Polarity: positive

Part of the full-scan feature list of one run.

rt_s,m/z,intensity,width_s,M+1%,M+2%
143,379.631,2.2e4,2,29,-
143,398.602,6.4e3,2,32,-
144,437.261,5.8e4,2,41,-
144,459.243,7.7e3,2,45,-
144,456.234,6.4e3,2,52,-
144,692.046,6.2e3,2,115,-
144,590.300,9.5e3,2,43,-
144,590.051,8.0e3,2,82,-
144,276.181,6.2e3,2,-,-
145,590.306,1.1e4,2,37,-
145,262.146,1.2e4,2,-,-
145,329.693,9.1e3,2,39,-
145,132.101,8.5e3,2,-,-
145,718.303,2.2e4,3,32,-
145,676.333,9.6e3,2,42,-
146,190.123,3.3e4,2,12,-
146,378.633,2.1e4,2,40,-
146,362.194,1.0e4,2,-,-
146,676.084,6.6e3,3,116,-
146,208.150,9.2e3,2,-,-
146,305.158,7.3e4,3,11,-
146,283.175,2.4e4,2,15,-
146,533.866,9.2e3,2,-,-
146,667.079,6.8e3,2,42,-
146,534.064,6.3e3,2,-,-
147,529.790,1.0e4,2,62,-
147,155.155,2.3e4,2,10,-
147,316.212,1.8e4,2,16,-
148,622.313,6.4e3,3,73,-
148,301.119,6.4e3,4,-,-
148,156.040,8.4e3,31,-,-
148,272.933,6.8e3,4,-,-
149,458.584,6.2e3,2,84,-
149,333.879,1.1e4,2,53,-
149,244.155,8.0e3,2,-,-
149,500.312,6.9e3,2,-,-
149,384.773,1.1e4,2,49,-
149,494.622,7.4e3,2,74,-
150,174.022,1.7e4,3,-,-
150,128.019,1.5e4,113,-,-
